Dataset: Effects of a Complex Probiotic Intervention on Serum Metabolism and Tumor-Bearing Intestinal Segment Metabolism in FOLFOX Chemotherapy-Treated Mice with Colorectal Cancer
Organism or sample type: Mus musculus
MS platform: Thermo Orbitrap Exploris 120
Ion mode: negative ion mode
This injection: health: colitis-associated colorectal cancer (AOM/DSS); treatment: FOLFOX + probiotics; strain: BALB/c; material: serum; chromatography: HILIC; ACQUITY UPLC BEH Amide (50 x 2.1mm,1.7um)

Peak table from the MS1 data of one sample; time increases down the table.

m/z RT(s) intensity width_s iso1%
129.018 4 3.5e4 6 -
248.972 11 2.4e5 3 -
549.284 13 2.0e6 4 -
204.980 13 1.7e6 2 -
188.985 13 1.6e6 4 -
194.941 13 1.0e6 3 -
563.278 14 2.1e6 3 -
200.985 14 9.7e5 4 -
253.016 14 2.0e6 4 -
397.203 14 1.9e6 3 -
289.002 14 1.6e6 4 -
495.311 14 1.2e6 5 -
73.029 14 1.2e6 17 -
227.996 16 2.2e6 2 -
511.344 16 2.1e6 3 -
400.032 16 1.8e6 3 -
303.994 16 9.4e5 3 -
206.996 16 7.4e5 3 -
495.276 16 1.6e6 2 -
497.291 16 1.2e6 3 -
209.154 16 7.1e5 3 -
411.182 17 1.4e6 4 -
499.307 17 1.0e6 3 -
218.996 17 9.7e5 3 -
265.216 18 1.7e6 3 -
157.122 19 1.8e6 4 -
408.200 20 1.6e6 3 -
792.580 20 1.4e6 3 -
361.235 20 1.3e6 3 -
846.567 20 1.2e6 3 -
1088.817 21 2.2e6 5 -
1014.804 21 1.7e6 5 -
363.250 21 1.6e6 5 -
337.235 21 1.5e6 9 -
1090.832 21 1.5e6 3 -
364.208 21 9.0e5 3 -
1086.803 22 2.2e6 5 67
1112.820 22 1.6e6 4 -
983.809 22 1.3e6 3 -
115.003 22 7.9e5 11 -
1113.825 22 1.9e6 4 86
233.011 22 1.6e6 3 -
593.548 22 1.4e6 3 -
70.312 22 1.1e6 5 -
485.274 22 7.4e5 4 -
127.998 23 2.2e6 2 -
581.453 23 2.0e6 3 47
525.486 23 1.5e6 3 -
483.114 23 1.3e6 22 -
349.202 23 1.0e6 5 -
171.055 24 1.7e6 3 -
80.965 24 1.2e6 24 -
466.305 24 9.8e5 5 -
325.182 24 9.1e5 3 -
96.942 24 7.7e5 21 -
311.167 24 5.4e5 5 -
145.013 24 1.9e6 3 -
441.156 24 1.8e6 3 -
99.008 25 1.6e6 4 -
421.221 25 1.5e6 3 -
114.019 25 1.5e6 3 -
155.107 25 9.6e5 7 -
253.179 25 5.6e5 3 -
179.988 25 5.0e5 9 -
173.008 26 2.1e6 3 -
279.195 26 2.0e6 3 -
346.168 26 1.3e6 3 -
265.179 26 1.1e6 3 -
268.029 26 9.7e5 3 -
813.512 26 2.1e6 2 -
361.236 26 1.9e6 3 -
787.596 26 1.6e6 6 -
821.563 26 1.3e6 7 -
1133.773 26 9.3e5 3 64
450.152 26 7.5e5 4 -
361.200 26 5.9e5 3 -
581.402 26 5.2e5 3 -
475.377 26 4.8e5 4 -
311.221 26 4.5e5 8 -
765.511 27 1.8e6 4 -
789.609 27 1.2e6 7 -
763.554 27 1.1e6 6 -
427.195 27 1.1e6 3 -
513.211 27 8.2e5 3 -
333.109 27 7.1e5 3 -
886.543 27 4.3e5 5 -
447.345 27 3.6e5 3 -
251.127 28 1.2e6 3 -
959.609 28 8.6e5 3 -
871.687 28 8.1e5 7 -
500.190 28 6.4e5 3 -
579.387 28 5.7e5 3 -
741.513 28 5.3e5 4 -
864.625 28 5.1e5 4 -
286.958 28 2.1e6 3 -
284.960 28 2.1e6 3 -
840.490 28 1.6e6 4 41
182.824 28 1.1e6 3 -
229.001 28 8.4e5 3 -
987.638 28 8.4e5 3 68
160.842 28 8.3e5 3 -
178.843 28 8.0e5 3 -
142.916 28 7.7e5 3 -
888.508 28 7.6e5 6 54
180.841 28 7.3e5 3 -
961.621 28 5.6e5 3 -
788.597 28 5.3e5 6 -
197.042 28 3.9e5 4 -
226.985 28 3.4e5 8 -
792.578 28 3.2e5 7 -
129.091 29 2.0e6 3 -
836.476 29 2.0e6 4 51
194.012 29 1.6e6 7 -
884.477 29 1.2e6 4 50
101.060 29 1.0e6 5 -
890.506 29 1.0e6 6 45
900.632 29 8.0e5 3 42
140.918 29 6.9e5 3 -
141.091 29 6.3e5 6 -
403.187 29 6.3e5 2 -
874.611 29 5.9e5 3 -
867.656 29 5.6e5 5 -
862.480 29 5.5e5 3 68
211.133 29 5.1e5 9 -
226.038 29 5.0e5 5 -
897.453 29 4.8e5 3 -
860.477 29 4.4e5 3 -
177.033 29 4.2e5 5 -
76.970 29 4.0e5 5 -
84.620 29 3.4e5 5 -
237.112 29 3.2e5 4 -
304.066 29 3.2e5 3 -
229.143 29 3.1e5 8 -
321.081 29 2.9e5 5 -
1008.610 29 2.8e5 5 -
479.263 30 1.4e6 3 -
759.561 30 1.4e6 4 48
869.669 30 7.0e5 5 -
209.066 30 5.4e5 3 -
790.611 30 5.3e5 7 -
150.022 30 4.3e5 4 -
872.690 30 3.6e5 5 -
169.849 30 3.0e5 4 -
72.993 30 2.8e5 10 -
924.629 30 2.6e5 3 -
425.254 30 2.1e6 4 30
125.035 30 1.5e6 3 -
331.059 30 1.2e6 3 -
426.211 30 9.9e5 3 -
172.957 30 9.5e5 10 -
217.002 30 8.3e5 7 -
333.205 30 7.1e5 4 -
207.050 30 5.6e5 4 -
208.064 30 4.8e5 5 -
377.234 30 4.6e5 5 -
926.603 30 4.2e5 7 -
365.232 30 3.6e5 5 -
496.271 30 3.5e5 3 -
531.298 30 3.1e5 3 -
153.963 30 2.6e5 4 -
974.596 31 1.6e6 3 52
161.008 31 1.3e6 3 -
315.252 31 1.2e6 4 -
946.563 31 1.0e6 2 46
948.575 31 8.4e5 2 -
232.986 31 6.7e5 3 -
156.990 31 5.7e5 7 -
445.293 31 3.8e5 3 -
641.087 31 1.9e5 4 -
99.178 32 2.0e6 2 -
115.076 32 1.9e6 2 -
880.641 32 1.7e6 3 40
874.592 32 1.2e6 2 71
159.102 32 1.1e6 5 -
188.041 32 8.2e5 3 -
145.036 32 7.0e5 2 -
97.040 32 5.7e5 6 -
137.035 32 4.8e5 3 -
127.076 32 3.9e5 5 -
238.074 32 3.9e5 3 -
227.127 32 2.8e5 3 -
127.039 32 2.7e5 3 -
135.029 32 2.6e5 7 -
147.065 32 2.1e6 6 -
914.505 32 1.8e6 5 59
912.507 32 1.6e6 5 60
982.649 32 1.1e6 3 -
906.614 32 1.0e6 3 -
882.661 32 1.0e6 3 -
948.628 32 6.2e5 3 62
950.607 32 4.0e5 3 -
433.305 32 3.6e5 3 -
828.588 33 1.8e6 5 61
96.623 33 1.8e6 3 -
888.570 33 1.3e6 3 68
998.591 33 1.2e6 5 69
99.401 33 8.7e5 3 -
180.033 33 8.4e5 4 -
175.096 33 7.4e5 5 -
407.290 33 7.4e5 3 -
